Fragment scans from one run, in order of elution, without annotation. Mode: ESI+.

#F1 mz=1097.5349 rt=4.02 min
mz: 903.3983 902.8989 902.3983 886.3707 885.3692 767.2920 391.2834
I: 6 5 21 28 100 4 3

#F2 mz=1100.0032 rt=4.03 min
mz: 1100.0031 908.3566 907.3532 905.3737 904.8724 904.3980 903.3943 902.3913 889.4019 888.3868 887.3743 886.3669 885.3698 807.3254 767.2766
I: 18 24 100 8 15 4 4 11 3 6 12 28 93 4 4

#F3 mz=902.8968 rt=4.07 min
mz: 902.8984 887.3704 886.3714 885.3682 808.3258 807.3237 768.2943 767.2916 690.2485 689.2446 649.2134
I: 4 6 100 66 9 6 10 8 4 4 3

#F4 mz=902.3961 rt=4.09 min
mz: 902.3934 886.3675 885.3663 807.3203 767.2884 689.2420 649.2108
I: 12 6 100 10 12 5 4

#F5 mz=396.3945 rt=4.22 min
mz: 396.3931 379.3623 379.3123 361.3414 295.1982 118.0865 59.0631
I: 100 12 5 4 4 3 92

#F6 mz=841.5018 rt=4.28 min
mz: 841.4941 823.5681 805.5051 782.4979 782.4569 700.5183 682.5166 658.5110 656.5563 504.4590 503.4600 385.2757 359.2583 185.0753 184.0728
I: 100 77 4 11 4 7 7 8 6 6 6 97 91 5 64

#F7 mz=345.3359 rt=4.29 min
mz: 328.2692 328.2094 328.0824 328.0085 304.1595 285.1718 285.1445 285.0677 262.9894 250.1971 229.1026 216.0243 181.0151 155.0355 128.9487 98.9829 88.1114 85.0999 77.0398 57.0356
I: 6 15 100 6 8 68 6 4 6 7 9 5 34 4 5 12 4 8 3 5

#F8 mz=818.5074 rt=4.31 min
mz: 818.4997 800.5735 782.5805 759.4694 759.4313 718.4939 678.4688 677.4616 635.4824 635.4519 633.5015 362.2823 184.0730
I: 100 91 4 14 5 5 6 4 9 4 14 5 68

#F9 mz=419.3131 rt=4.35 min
mz: 419.3190 402.3480 384.3354 360.1851 313.0068 301.1380 293.1751 275.1641 275.1449 253.1621 167.0337 149.0229 127.1461 86.1022 85.1037 71.0872 59.0684 57.0732
I: 100 6 2 3 4 4 18 10 2 3 5 45 14 1 5 7 4 3

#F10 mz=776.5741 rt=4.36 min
mz: 776.5770 758.5560 740.4847 635.5214 635.4637 617.5197 591.5571 591.5107 591.4786 591.3556 439.3704 341.3042 185.0800 184.0734
I: 100 25 1 1 1 9 1 6 1 1 1 1 1 14

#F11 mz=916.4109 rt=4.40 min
mz: 916.4207 899.3831 858.5690 856.4589 781.3129 639.4901 184.0692
I: 25 100 6 5 3 5 4

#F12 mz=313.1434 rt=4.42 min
mz: 313.1427 239.0672 205.0865 149.0229 91.0553 65.0400
I: 45 4 28 100 94 3

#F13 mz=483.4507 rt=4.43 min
mz: 468.3143 466.4321 442.3050 433.4139 425.3274 425.1949 205.1654 88.1120 59.0624
I: 10 28 24 5 5 34 3 100 21

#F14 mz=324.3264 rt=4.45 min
mz: 324.3271 307.2473 307.2226 307.1743 282.1849 279.1591 279.1011 264.2630 241.1570 223.1260 223.1032 221.1702 219.1263 205.0863 198.1237 181.0894 156.1346 149.0214 121.0990 121.0308 113.0542 86.0979
I: 100 1 1 1 1 10 4 2 1 1 4 1 1 4 1 2 1 16 1 1 1 2

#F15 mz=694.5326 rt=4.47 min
mz: 694.5264 579.5309 503.4562 414.2743
I: 31 100 3 3

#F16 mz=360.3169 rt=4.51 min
mz: 343.2890 343.1526 316.2885 301.1403 256.2642 239.2366 163.0750 123.1180 105.0345 83.0852 77.0393 57.0744
I: 7 13 19 14 100 44 62 3 12 4 5 3

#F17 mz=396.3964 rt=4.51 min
mz: 396.3924 379.3524 379.3282 319.2538 295.1838 118.1217 118.0881 59.0637
I: 100 9 5 3 5 5 4 80

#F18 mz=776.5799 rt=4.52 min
mz: 776.5767 759.5660 759.4753 758.5714 740.5159 733.4376 717.4633 635.5351 635.4930 635.4574 617.5130 591.5214 591.4944 535.4591 391.2918 386.4128 386.2714 341.3089 311.2656 185.0777 184.0724
I: 100 1 1 15 1 1 1 2 1 1 3 1 1 1 1 1 1 1 1 1 14

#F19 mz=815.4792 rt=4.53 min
mz: 815.4797 797.5995 797.5710 797.5312 779.5574 779.5265 757.5259 757.4999 674.5157 674.4854 656.5151 656.4897 630.5569 505.2281 487.2303 431.2118 429.1988 407.2534 341.2896 311.2518 185.0760 184.0740
I: 100 3 3 11 4 3 3 4 4 2 3 3 2 28 2 9 2 5 2 3 2 14

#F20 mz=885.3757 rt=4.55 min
mz: 868.5204 850.5098 696.5057 386.2772 385.2733
I: 37 13 4 100 100

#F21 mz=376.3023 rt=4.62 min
mz: 376.3024 341.3043 312.2975 257.2650 256.2636 184.0732 124.9999 86.0969
I: 88 6 5 6 80 100 10 7

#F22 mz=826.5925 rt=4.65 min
mz: 826.5917 808.5763 790.5351 685.5503 667.5274 641.5113 419.3175 391.2844 386.2792 385.2748 362.2776 361.2726 184.0727
I: 100 22 1 1 4 2 2 2 1 2 1 1 11

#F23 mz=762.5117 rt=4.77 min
mz: 762.5118 745.5030 745.4637 744.5733 744.5159 744.4924 744.4650 727.4838 704.5134 701.4504 621.4857 603.4718 577.4984 522.2521 399.2543 364.2661 339.2894 337.2737 313.2747 311.2582 279.2664 184.0729
I: 100 1 1 4 1 1 1 1 3 2 11 1 1 1 10 2 1 2 1 4 1 8

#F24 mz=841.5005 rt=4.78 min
mz: 841.5019 838.8879 838.8070 823.6068 823.5583 823.5231 783.5712 765.5432 656.5669 505.2333 481.2334 457.2327 407.2550 383.2566 361.2764 337.2711 184.0732
I: 100 1 1 1 1 1 2 1 1 8 11 4 1 2 1 1 7

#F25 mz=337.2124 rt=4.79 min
mz: 337.2108 279.0933 59.0631
I: 51 4 100

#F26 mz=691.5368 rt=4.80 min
mz: 691.5339 413.2659 301.1414 184.0732
I: 76 100 33 23

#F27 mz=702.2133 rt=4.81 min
mz: 702.2153 667.1788 445.1183 429.0868 371.1003 355.0693 341.0186 297.0822 281.0503 266.9984 223.0629 184.0724
I: 69 10 23 25 33 35 15 5 11 5 7 100

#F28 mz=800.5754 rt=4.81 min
mz: 800.5728 798.0332 782.5525 764.5239 742.5270 682.4459 659.5256 641.5126 623.5037 559.4340 519.4004 392.2892 391.2798 341.3059 184.0739
I: 100 1 12 1 2 4 2 4 1 2 1 2 1 1 13

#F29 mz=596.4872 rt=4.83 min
mz: 596.4911 579.4993 579.4673 579.4313 578.4784 561.4561 561.4373 543.5013 543.4158 533.4531 515.4579 505.3895 487.4747 487.3812 325.2348 318.3054 253.1173 235.1006 211.0983 191.1123 165.0919 165.0814
I: 100 5 22 5 12 28 14 5 5 18 7 45 5 42 7 5 6 5 5 11 6 7

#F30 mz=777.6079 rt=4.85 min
mz: 759.5975 759.5721 759.5161 759.4799 719.5457 718.5419 718.4988 616.1721 594.5486 594.5247 592.4868 475.2894 417.2902 361.2732 359.2635 339.2893 337.2720 311.2588 256.2598 186.0742 185.0741 184.0733
I: 5 18 5 7 7 50 11 8 45 9 7 5 7 9 19 33 16 5 9 6 16 100

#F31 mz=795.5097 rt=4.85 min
mz: 795.5212 777.5511 777.5120 737.5393 636.5126 623.5311 623.4937 612.4756 610.5018 517.4719 387.3006 361.2738 359.2606 339.2899 337.2725 311.2592 185.0819 184.0718
I: 100 2 5 1 1 1 1 2 2 22 1 8 19 33 12 3 1 2

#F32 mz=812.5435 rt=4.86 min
mz: 812.5529 795.5166 794.5757 777.5093 623.5054 387.2906 361.2749 359.2599 339.2903 337.2750 311.2599 184.0736
I: 96 57 8 14 6 5 29 65 100 39 4 5

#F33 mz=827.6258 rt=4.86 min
mz: 827.6212 809.5822 809.5123 768.5527 668.5336 644.5580 419.3167 392.2928 387.2914 363.2900 361.2743 256.2664 184.0736
I: 100 8 1 11 1 11 1 1 4 1 2 2 4

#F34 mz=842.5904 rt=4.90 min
mz: 842.5900 824.5782 784.5683 766.5792 702.4605 701.5350 388.2966 184.0720
I: 100 12 4 2 1 1 1 11

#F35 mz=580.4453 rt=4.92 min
mz: 580.4505 563.4996 563.4119 562.4565 302.1458 301.1409 59.0632
I: 100 2 1 1 19 18 3

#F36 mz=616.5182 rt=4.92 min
mz: 616.5134 599.4143 581.5052 581.4694 581.4211 581.3798 565.3500 557.1583 498.1407 483.3719 469.3473 467.4161 453.3826 453.3668 453.3496 343.1733 338.1970 279.1638 279.1545 149.0268 123.1142 59.0645
I: 100 1 1 1 1 1 1 8 2 1 3 1 1 1 1 2 1 1 1 1 1 2

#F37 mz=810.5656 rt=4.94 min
mz: 792.5850 752.5159 669.5445 651.5363 184.0731
I: 100 51 5 3 32

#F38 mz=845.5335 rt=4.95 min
mz: 845.5383 827.5835 827.5425 827.5132 787.5930 787.5621 786.5426 786.5064 673.5112 662.5211 662.4920 509.2477 508.2387 507.2473 389.3116 387.2861 385.2721 363.2909 361.2713 313.2521 311.2422 184.0709
I: 100 2 3 2 2 5 2 2 2 1 1 1 2 1 1 11 15 21 8 1 1 2

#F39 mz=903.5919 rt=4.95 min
mz: 903.5901 886.5560 886.3642 885.5847 808.3090 768.3130 643.5380 626.5082 625.5050 624.5222
I: 100 2 57 2 2 2 2 6 4 2

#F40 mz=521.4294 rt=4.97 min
mz: 504.3206 503.4684 448.4229 448.3965 447.4304 447.4167 381.3827 251.1760 216.1499 137.0944 124.1172 123.1178 102.1280 59.0629
I: 9 26 46 44 8 16 28 12 6 7 12 14 8 100

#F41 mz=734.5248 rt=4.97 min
mz: 716.5476 676.5497 675.5627 675.5388 674.2557 674.2145 617.1826 616.1754 593.5190 593.4685 593.4415 575.5214 575.4828 557.1357 549.4819 456.3235 185.0805 184.0733
I: 10 100 6 7 5 10 3 42 12 13 3 6 8 5 11 5 8 62

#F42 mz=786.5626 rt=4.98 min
mz: 786.5697 784.0214 768.5600 743.5218 743.4648 728.5245 727.4669 663.5192 645.5639 645.5114 645.4797 627.5203 601.5220 597.4898 311.2608 184.0729
I: 100 1 10 1 1 15 1 1 3 1 1 1 1 6 1 12

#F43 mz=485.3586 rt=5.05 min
mz: 485.3619 468.3988 468.3555 453.3892 450.4517 450.4218 436.3908 418.3758 207.1008 198.1101 123.1143
I: 100 10 5 1 4 1 5 2 2 6 1

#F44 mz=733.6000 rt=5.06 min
mz: 675.5416 616.1702 184.0711
I: 100 5 24

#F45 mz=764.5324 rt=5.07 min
mz: 764.5264 747.5174 746.5101 729.5099 711.4985 623.5004 579.5286 575.5002 375.2518 339.2889 337.2747 313.2729 311.2567 184.0716
I: 100 28 6 7 2 7 3 5 6 63 3 3 56 5

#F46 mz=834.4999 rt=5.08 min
mz: 834.5095 817.5598 816.5822 776.5760 776.5275 775.4877 774.5291 740.4422 698.3991 698.3611 651.5076 651.4875 651.4375 649.5378 649.5099 649.4760 648.4869 510.4812 492.4766 341.3051 264.2686 184.0726
I: 100 3 31 22 8 12 7 4 3 4 6 4 3 5 15 3 2 5 17 4 3 20

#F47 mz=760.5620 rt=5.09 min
mz: 760.5706 702.5056 700.4879 184.0728
I: 100 77 12 20

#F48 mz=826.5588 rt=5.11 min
mz: 809.5270 808.5834 641.5081 549.4858 387.2894 351.2897 325.2740 184.0726
I: 6 100 4 11 4 4 4 30

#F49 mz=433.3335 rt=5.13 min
mz: 416.2547 416.2158 415.3884 342.1682 307.1814 293.1873 289.1713 167.0369 149.0219 141.1614 127.1439 120.0900 119.0917 119.0809 107.0898 85.1010 71.0876 57.0763
I: 30 35 12 5 5 40 10 19 100 36 7 3 5 5 9 20 48 11

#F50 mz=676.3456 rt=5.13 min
mz: 658.5417 616.1772 185.0760 184.0732
I: 4 40 14 100

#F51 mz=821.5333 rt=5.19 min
mz: 821.5387 803.5201 649.5178 385.2735 339.2897 184.0733
I: 100 11 4 58 97 3

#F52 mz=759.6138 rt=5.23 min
mz: 701.5576 618.5210 184.0730
I: 100 4 23

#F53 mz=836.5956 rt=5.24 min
mz: 836.5969 778.5377 651.5353 184.0723
I: 56 100 3 14

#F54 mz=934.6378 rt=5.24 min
mz: 934.6397 917.6218 876.5980 874.4703 861.5425 843.5336 805.4903 787.4794 749.4274 731.4132 693.3619 675.3531 639.4313 637.2959 619.2906 583.3621 581.2405 563.2241 544.4909 527.3002 471.2379 415.1750
I: 100 1 1 1 1 1 5 2 18 8 11 5 2 7 3 2 5 2 1 10 5 4

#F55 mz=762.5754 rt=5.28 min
mz: 762.5754 704.5222 184.0731
I: 21 100 16

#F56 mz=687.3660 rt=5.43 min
mz: 669.5906 652.4619 634.5294 628.4572 546.4581 545.4704 408.3100 392.2893 391.2813 280.1606 279.1593 205.0831 184.0731 150.0277 149.0215 113.1320
I: 4 7 4 8 100 9 4 67 49 16 29 5 31 7 40 5

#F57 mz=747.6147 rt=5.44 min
mz: 689.5560 575.5042 301.1415 184.0728
I: 100 27 3 31

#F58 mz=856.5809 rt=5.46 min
mz: 856.5776 838.6200 838.5546 797.5891 797.5032 756.5417 755.5411 754.5701 754.5267 697.5672 673.5894 672.5898 671.5681 671.5404 671.5043 671.4758 653.5444 387.2876 256.2617 207.9965 185.0763 184.0726
I: 100 46 11 63 7 23 71 9 11 9 57 7 27 7 41 8 19 10 11 9 12 80

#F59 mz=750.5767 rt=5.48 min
mz: 730.5370 692.5240 184.0729
I: 4 100 19

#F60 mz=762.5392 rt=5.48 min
mz: 762.5476 754.5449 704.5244 621.4910 577.5139 576.5095 575.5067 184.0728
I: 100 3 46 5 14 3 2 18

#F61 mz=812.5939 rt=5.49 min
mz: 812.5875 754.5401 627.5286 184.0736
I: 37 100 16 14

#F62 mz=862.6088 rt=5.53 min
mz: 862.6097 804.5558 184.0735
I: 27 100 11

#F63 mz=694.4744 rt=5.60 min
mz: 579.5362 553.5189 553.4597 535.5158 359.2597 336.2304 184.0729
I: 100 21 5 4 12 5 12

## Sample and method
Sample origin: Mus musculus
Material: macrophages
Genotype: wild type
Method: QTOF positive mode
Study: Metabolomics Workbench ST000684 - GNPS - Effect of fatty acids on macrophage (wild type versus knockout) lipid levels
